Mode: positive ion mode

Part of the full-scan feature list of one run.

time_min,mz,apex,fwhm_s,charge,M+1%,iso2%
14.60,313.267,2.6e1,2,-,-,-
14.60,269.098,9.0e0,4,-,-,-
14.61,422.385,1.1e1,5,-,-,-
14.62,140.995,4.7e1,11,-,-,-
14.62,141.985,4.0e1,7,-,-,-
14.62,182.965,3.4e1,4,-,-,-
14.62,590.555,1.3e1,4,-,-,-
14.62,484.295,1.2e1,5,-,-,-
14.62,604.578,1.0e1,2,-,-,-
14.63,100.013,2.2e1,7,-,-,-
14.63,528.332,1.1e1,4,-,-,-
14.63,468.270,8.2e0,4,-,-,-
14.64,570.467,1.6e1,4,-,-,-
14.64,650.652,1.0e1,5,-,-,-
14.65,115.963,2.4e1,15,-,-,-
14.65,165.993,1.5e1,4,-,-,-
14.65,606.587,1.1e1,8,-,-,-
14.65,186.981,3.2e1,4,-,-,-
14.65,245.879,2.4e1,10,-,-,-
14.65,536.170,1.4e1,5,-,-,-
14.65,615.400,1.1e1,5,-,-,-
14.66,614.485,1.3e1,3,-,-,-
14.66,616.576,8.6e0,6,-,-,-
14.67,112.518,3.7e1,64,-,-,-
14.67,639.133,3.2e1,4,-,-,-
14.67,286.901,1.8e1,6,-,-,-
14.67,543.187,1.7e1,5,-,-,-
14.67,443.331,8.1e0,4,-,-,-
14.68,302.977,2.6e1,6,-,-,-
14.69,256.265,4.6e1,4,-,-,-
14.69,494.468,1.6e1,3,-,-,-
14.69,101.007,1.5e1,6,-,-,-
14.69,178.993,1.1e1,5,-,-,-
14.70,506.255,3.3e1,4,-,-,-
14.70,182.961,2.8e1,2,-,-,-
14.70,290.610,2.4e1,13,-,-,-
14.70,987.502,1.0e1,5,-,-,-
14.70,424.371,1.0e1,5,-,-,-
14.71,537.186,2.2e1,6,-,-,-
14.71,271.598,1.4e1,4,-,-,-
14.71,338.347,1.3e1,9,-,-,-
14.71,639.117,2.7e1,6,-,-,-
14.71,546.496,1.4e1,4,-,-,-
14.71,511.227,1.3e1,6,-,-,-
14.71,158.963,1.2e1,3,-,-,-
14.71,1021.449,1.2e1,9,-,-,-
14.71,521.479,8.1e0,8,-,-,-
14.71,521.204,6.7e0,4,-,-,-
14.72,507.255,2.9e1,7,-,-,-
14.72,726.460,1.1e1,6,-,-,-
14.72,508.475,1.1e1,4,-,-,-
14.73,270.600,2.5e1,7,-,-,-
14.73,449.262,2.1e1,4,-,-,-
14.73,592.558,1.4e1,5,-,-,-
14.74,540.191,3.6e1,17,-,-,-
14.74,182.184,1.8e1,4,-,-,-
14.74,641.104,1.6e1,3,-,-,-
14.74,622.609,1.3e1,3,-,-,-
14.75,467.267,2.9e1,9,-,-,-
14.75,102.134,1.2e1,3,-,-,-
14.76,186.978,4.8e1,8,-,-,-
14.76,468.441,2.1e1,6,-,-,-
14.76,594.583,1.7e1,5,-,-,-
14.76,538.511,1.6e1,3,-,-,-
14.76,101.011,9.9e0,5,-,-,-
14.77,223.990,2.8e1,3,-,-,-
14.77,506.252,2.6e1,5,-,-,-
14.77,639.129,2.1e1,4,-,-,-
14.77,543.184,1.8e1,4,-,-,-
14.77,503.223,1.0e1,4,-,-,-
14.77,599.417,1.0e1,5,-,-,-
14.78,100.956,8.5e0,8,-,-,-
14.78,357.262,8.1e0,4,-,-,-
14.78,282.909,7.1e0,3,-,-,-
14.79,578.570,1.9e1,6,-,-,-
14.79,336.305,9.1e0,8,-,-,-
14.79,366.318,7.1e0,5,-,-,-
14.81,634.638,1.7e1,7,-,-,-
14.81,291.613,1.3e1,5,-,-,-
14.81,565.547,7.1e0,5,-,-,-
14.82,182.192,1.4e1,4,-,-,-
14.82,100.961,1.0e1,2,-,-,-
14.82,658.622,8.1e0,6,-,-,-
14.83,522.507,2.0e1,4,-,-,-
14.83,592.582,1.9e1,2,-,-,-
14.83,582.590,1.7e1,5,-,-,-
14.83,715.192,1.6e1,4,-,-,-
14.83,101.007,1.5e1,2,-,-,-
14.83,637.288,1.5e1,5,-,-,-
14.83,636.646,1.2e1,6,-,-,-
14.83,591.547,1.2e1,4,-,-,-
14.83,586.522,1.1e1,7,-,-,-
14.84,284.911,3.9e1,9,-,-,-
14.84,498.506,1.7e1,3,-,-,-
14.84,560.499,1.6e1,8,-,-,-
14.84,640.136,7.1e0,4,-,-,-
14.86,137.965,9.1e0,10,-,-,-
14.87,494.462,2.6e1,6,-,-,-
14.87,550.537,2.3e1,7,-,-,-
14.87,156.991,1.8e1,4,-,-,-
14.87,540.537,2.3e1,5,-,-,-
14.87,547.492,1.4e1,6,-,-,-
14.87,102.127,9.1e0,10,-,-,-
14.87,470.487,7.1e0,4,-,-,-
14.88,245.884,3.5e1,5,-,-,-
14.88,564.555,2.7e1,3,-,-,-
14.88,433.231,1.2e1,5,-,-,-
14.88,584.617,1.0e1,4,-,-,-
14.88,688.655,9.1e0,5,-,-,-
14.88,246.873,9.1e0,5,-,-,-
14.89,182.196,2.2e1,5,-,-,-
14.89,483.270,1.8e1,3,-,-,-
14.89,648.629,1.7e1,7,-,-,-
14.89,608.605,1.7e1,7,-,-,-
14.90,604.593,1.8e1,5,-,-,-
14.90,113.965,1.8e1,10,-,-,-
14.90,182.188,1.5e1,7,-,-,-
14.90,149.029,9.7e0,5,-,-,-
14.90,167.993,9.1e0,5,-,-,-
14.90,158.992,8.8e0,6,-,-,-
14.90,684.152,8.1e0,3,-,-,-
14.90,239.238,7.1e0,4,-,-,-
14.91,566.554,2.5e1,4,-,-,-
14.91,100.956,1.0e1,5,-,-,-
14.91,468.284,9.1e0,5,-,-,-
14.92,639.129,1.4e1,4,-,-,-
14.92,927.254,1.3e1,4,-,-,-
14.92,478.435,1.3e1,4,-,-,-
14.92,635.638,1.2e1,5,-,-,-
14.92,588.543,1.1e1,5,-,-,-
14.93,494.450,1.4e1,3,-,-,-
14.93,357.256,7.1e0,4,-,-,-
14.93,336.318,6.1e0,3,-,-,-
14.93,578.564,2.3e1,5,-,-,-
14.93,520.486,2.1e1,5,-,-,-
14.93,546.506,1.4e1,9,-,-,-
14.93,692.675,8.0e0,6,-,-,-
14.94,448.255,2.9e1,5,-,-,-
14.95,552.545,2.5e1,8,-,-,-
14.95,592.585,2.1e1,5,-,-,-
14.95,449.247,1.6e1,3,-,-,-
14.96,505.248,3.5e1,5,-,-,-
14.96,606.603,2.2e1,8,-,-,-
14.96,146.981,1.9e1,6,-,-,-
14.96,652.676,1.6e1,8,-,-,-
14.97,245.886,4.4e1,5,-,-,-
14.97,223.986,4.1e1,8,-,-,-
14.97,286.906,2.2e1,10,-,-,-
14.97,594.599,2.1e1,9,-,-,-
14.97,550.527,2.0e1,3,-,-,-
14.97,156.995,1.7e1,3,-,-,-
14.97,454.412,1.4e1,4,-,-,-
14.97,597.632,1.1e1,6,-,-,-
14.98,494.803,2.0e1,4,-,-,-
14.98,715.179,1.4e1,5,-,-,-
14.98,609.618,1.4e1,4,-,-,-
14.98,103.958,1.1e1,7,-,-,-
14.98,201.981,7.1e0,6,-,-,-
14.98,449.259,2.5e1,5,-,-,-
14.98,592.571,1.9e1,5,-,-,-
14.98,484.475,1.9e1,5,-,-,-
14.98,560.512,1.8e1,4,-,-,-
14.98,614.559,1.2e1,2,-,-,-
14.98,160.978,8.1e0,8,-,-,-
14.99,453.789,2.7e1,4,-,-,-
14.99,562.528,2.1e1,4,-,-,-
14.99,650.671,1.5e1,4,-,-,-
14.99,149.032,9.1e0,4,-,-,-
15.00,314.276,2.7e1,4,-,-,-
15.00,524.505,2.2e1,4,-,-,-
15.00,596.609,2.0e1,5,-,-,-
15.00,687.130,1.0e1,6,-,-,-
15.00,443.342,8.1e0,6,-,-,-
15.01,622.628,2.4e1,7,-,-,-
15.02,507.272,4.8e1,8,1,26,-
15.02,624.611,2.4e1,5,-,-,-
15.02,618.581,1.6e1,5,-,-,-
15.02,246.884,1.2e1,8,-,-,-
15.03,113.966,2.7e1,5,-,-,-
15.03,564.549,2.5e1,8,-,-,-
15.03,646.614,1.7e1,4,-,-,-
15.03,523.512,1.2e1,6,-,-,-
15.03,511.492,1.2e1,5,-,-,-
15.03,113.519,1.2e1,2,-,-,-
15.03,577.546,1.1e1,4,-,-,-
15.03,508.493,3.0e1,4,-,-,-
15.03,496.486,2.3e1,4,-,-,-
15.03,520.488,2.2e1,4,-,-,-
15.03,101.969,1.4e1,6,-,-,-
15.03,623.623,1.0e1,3,-,-,-
15.03,642.470,1.0e1,5,-,-,-
15.04,534.500,2.7e1,17,-,-,-
15.04,112.969,1.3e1,5,-,-,-
15.04,641.150,7.1e0,3,-,-,-
15.05,117.960,2.8e1,3,-,-,-
15.05,576.546,2.3e1,8,-,-,-
15.05,660.625,1.5e1,3,-,-,-
15.06,338.345,2.3e1,3,-,-,-
15.06,630.590,2.1e1,9,-,-,-
15.06,560.500,2.0e1,4,-,-,-
15.06,125.973,1.7e1,5,-,-,-
15.06,586.531,1.6e1,4,-,-,-
15.06,509.483,1.4e1,2,-,-,-
15.07,548.519,2.9e1,12,-,-,-
15.07,592.578,2.4e1,3,-,-,-
15.07,602.566,1.8e1,5,-,-,-
15.08,594.595,2.9e1,11,-,-,-
15.08,167.989,1.6e1,5,-,-,-
15.08,575.540,1.3e1,4,-,-,-
15.09,496.477,3.3e1,11,-,-,-
15.09,505.253,2.0e1,10,-,-,-
15.09,313.902,1.9e1,5,-,-,-
15.09,466.441,1.5e1,5,-,-,-
15.09,103.958,1.5e1,12,-,-,-
15.09,102.506,1.4e1,15,-,-,-
15.09,554.415,1.4e1,3,-,-,-
15.09,111.275,1.3e1,7,-,-,-
15.09,612.539,1.0e1,5,-,-,-
15.09,284.915,5.1e1,15,-,-,-
15.09,608.600,2.8e1,7,-,-,-
15.09,492.449,1.4e1,6,-,-,-
15.09,542.553,1.3e1,5,-,-,-
15.09,302.897,1.2e1,4,-,-,-
15.09,282.913,1.2e1,4,-,-,-
15.09,661.621,1.0e1,5,-,-,-
15.09,111.911,8.1e0,6,-,-,-
15.10,604.565,2.0e1,4,-,-,-
15.10,291.882,1.0e1,3,-,-,-
15.11,223.991,4.7e1,11,-,-,-
15.11,539.200,2.7e1,6,-,-,-
15.11,540.539,2.4e1,6,-,-,-
15.11,574.530,2.1e1,5,-,-,-
15.11,648.644,1.9e1,4,-,-,-
15.11,449.270,1.5e1,5,-,-,-
15.12,117.961,3.2e1,12,-,-,-
15.12,536.523,3.2e1,6,-,-,-
15.12,163.993,1.1e1,7,-,-,-
15.13,142.989,4.6e1,17,-,-,-
15.13,566.552,2.8e1,8,-,-,-
15.13,560.518,2.6e1,6,-,-,-
15.13,178.990,1.4e1,8,-,-,-
15.14,165.992,4.7e1,13,-,-,-
15.14,185.985,1.3e1,7,-,-,-
15.14,522.488,3.8e1,6,-,-,-
15.14,524.516,3.4e1,5,-,-,-
15.14,632.607,2.8e1,11,-,-,-
15.14,592.585,2.7e1,4,-,-,-
15.14,485.293,1.9e1,8,-,-,-
15.14,544.480,1.3e1,6,-,-,-
15.14,456.449,9.2e0,3,-,-,-
15.15,113.967,3.2e1,5,-,-,-
15.15,256.917,2.9e1,7,-,-,-
15.15,100.961,2.5e1,3,-,-,-
15.15,158.967,2.5e1,6,-,-,-
15.15,546.497,2.4e1,4,-,-,-
15.15,606.594,2.3e1,11,-,-,-
15.15,526.527,2.3e1,5,-,-,-
15.15,662.659,1.9e1,4,-,-,-
15.15,188.980,1.2e1,5,-,-,-
15.16,509.486,1.8e1,3,-,-,-
15.16,163.987,1.2e1,4,-,-,-
15.17,453.784,4.0e1,9,-,-,-
15.17,338.338,2.5e1,6,-,-,-
15.17,604.585,1.7e1,5,-,-,-
15.18,241.886,3.6e1,11,-,-,-
15.18,114.016,3.1e1,14,-,-,-
15.18,580.575,3.1e1,8,-,-,-
15.18,649.625,1.5e1,3,-,-,-
15.18,258.908,1.4e1,4,-,-,-
15.18,591.560,1.4e1,6,-,-,-
15.19,109.519,1.9e1,10,-,-,-
15.19,467.275,1.8e1,4,-,-,-
15.19,443.337,1.4e1,9,-,-,-
15.20,101.010,3.7e1,25,-,-,-
15.20,576.537,2.8e1,5,-,-,-
15.20,537.521,2.3e1,5,-,-,-
15.20,525.525,1.5e1,6,-,-,-
15.20,245.881,4.3e1,10,-,-,-
15.20,562.535,4.2e1,3,1,32,-
15.20,603.582,1.3e1,3,-,-,-
15.20,452.402,1.1e1,5,-,-,-
15.20,716.191,9.1e0,6,-,-,-
15.21,550.531,3.8e1,11,-,-,-
15.21,590.552,3.0e1,7,-,-,-
15.21,600.532,2.3e1,4,-,-,-
15.21,927.221,2.1e1,5,-,-,-
15.21,604.571,2.1e1,3,-,-,-
15.21,506.466,1.8e1,9,-,-,-
15.21,111.278,1.7e1,4,-,-,-
15.21,447.239,1.7e1,5,-,-,-
15.22,223.987,5.1e1,8,-,-,-
15.22,138.978,3.6e1,20,-,-,-
15.22,101.967,1.5e1,12,-,-,-
15.22,558.490,1.3e1,8,-,-,-
15.22,795.529,1.0e1,8,-,-,-
15.22,442.438,1.0e1,4,-,-,-
15.22,424.359,9.7e0,5,-,-,-
15.22,490.433,8.1e0,2,-,-,-
15.22,436.381,7.9e0,3,-,-,-
15.23,576.547,4.1e1,6,-,-,-
15.23,676.657,1.7e1,6,-,-,-
15.23,314.278,1.4e1,4,-,-,-
15.24,592.575,3.0e1,7,-,-,-
15.24,646.625,2.5e1,8,-,-,-
15.24,635.634,1.7e1,4,-,-,-
15.24,644.591,1.6e1,4,-,-,-
15.24,715.174,1.5e1,4,-,-,-
15.24,500.516,1.2e1,5,-,-,-
15.25,492.443,1.9e1,8,-,-,-
15.25,638.632,1.8e1,3,-,-,-
15.25,244.889,1.7e1,4,-,-,-
15.25,615.550,1.1e1,6,-,-,-
15.25,552.546,3.9e1,18,-,-,-
15.25,494.815,2.8e1,4,-,-,-
15.25,632.618,2.3e1,3,-,-,-
15.25,167.986,2.0e1,7,-,-,-
15.25,124.965,1.7e1,6,-,-,-
15.25,125.972,1.4e1,8,-,-,-
15.25,131.535,1.2e1,3,-,-,-
15.25,113.515,1.1e1,4,-,-,-
15.25,680.671,1.1e1,8,-,-,-
15.26,114.016,2.5e1,11,-,-,-
15.26,286.905,2.4e1,7,-,-,-
15.26,609.613,2.0e1,3,-,-,-
15.26,672.627,1.6e1,5,-,-,-
15.26,587.535,1.6e1,5,-,-,-
15.26,380.343,1.5e1,8,-,-,-
15.26,112.970,1.0e1,2,-,-,-
15.27,524.513,4.2e1,5,-,-,-
15.27,554.566,3.0e1,6,-,-,-
15.27,256.918,2.0e1,2,-,-,-
15.27,700.668,1.1e1,6,-,-,-
15.28,182.195,2.4e1,12,-,-,-
15.28,591.249,1.6e1,3,-,-,-
15.28,422.372,1.1e1,6,-,-,-
15.29,145.956,4.3e1,12,-,-,-
15.29,453.791,3.7e1,5,-,-,-
15.29,520.484,3.5e1,12,-,-,-
15.29,578.569,3.3e1,6,-,-,-
15.29,610.625,2.4e1,7,-,-,-
15.29,658.610,2.2e1,7,-,-,-
15.30,526.523,3.2e1,3,-,-,-
15.30,646.613,2.6e1,7,-,-,-
15.30,684.635,1.6e1,4,-,-,-
15.30,649.627,1.6e1,5,-,-,-
15.30,492.455,1.6e1,5,-,-,-
15.31,608.604,3.5e1,11,-,-,-
15.31,113.966,3.5e1,19,-,-,-
15.31,618.582,2.7e1,9,-,-,-
15.31,630.594,2.5e1,8,-,-,-
15.31,569.591,1.9e1,4,-,-,-
15.31,178.996,1.3e1,5,-,-,-
15.31,165.990,5.0e1,16,-,-,-
15.31,101.508,4.5e1,38,-,-,-
15.31,572.514,2.3e1,6,-,-,-
15.31,256.906,1.9e1,3,-,-,-
15.32,568.587,2.5e1,4,-,-,-
15.32,539.539,1.8e1,4,-,-,-
15.32,600.556,1.5e1,3,-,-,-
15.33,564.544,4.8e1,15,-,-,-
15.33,522.492,4.5e1,10,-,-,-
15.33,509.482,1.5e1,3,-,-,-
15.33,603.571,1.2e1,5,-,-,-
15.34,564.553,3.6e1,6,-,-,-
15.34,540.551,3.0e1,4,-,-,-
15.34,624.648,2.6e1,5,-,-,-
15.34,504.441,1.9e1,5,-,-,-
15.34,244.891,1.8e1,3,-,-,-
15.34,593.562,1.8e1,7,-,-,-
15.34,179.992,7.1e0,4,-,-,-
15.35,524.508,3.7e1,5,-,-,-
15.35,661.650,1.3e1,5,-,-,-
15.35,112.116,9.1e0,4,-,-,-
15.35,529.237,6.6e0,5,-,-,-
15.36,510.501,3.3e1,8,-,-,-
15.36,103.956,1.9e1,9,-,-,-
15.36,563.550,1.7e1,6,-,-,-
15.36,707.457,6.4e0,5,-,-,-
15.36,594.279,4.3e1,4,-,-,-
15.36,284.914,4.2e1,9,-,-,-
15.36,551.527,2.8e1,7,-,-,-
15.36,586.517,1.8e1,6,-,-,-
15.36,559.513,1.3e1,4,-,-,-
15.36,442.335,7.1e0,5,-,-,-
15.36,341.276,6.1e0,3,-,-,-
15.37,582.581,4.3e1,7,-,-,-
15.37,580.581,3.9e1,10,-,-,-
15.37,552.544,3.8e1,5,-,-,-
15.37,532.485,2.3e1,7,-,-,-
15.37,468.448,1.7e1,4,-,-,-
15.37,555.554,1.6e1,6,-,-,-
15.37,484.388,1.3e1,6,-,-,-
15.37,110.974,1.1e1,6,-,-,-
15.37,163.992,1.1e1,5,-,-,-
15.38,536.511,4.1e1,13,-,-,-
15.38,634.632,3.8e1,11,-,-,-
15.38,624.628,3.3e1,3,-,-,-
15.38,565.551,2.6e1,7,-,-,-
15.38,591.558,2.0e1,6,-,-,-
15.38,401.292,1.7e1,6,-,-,-
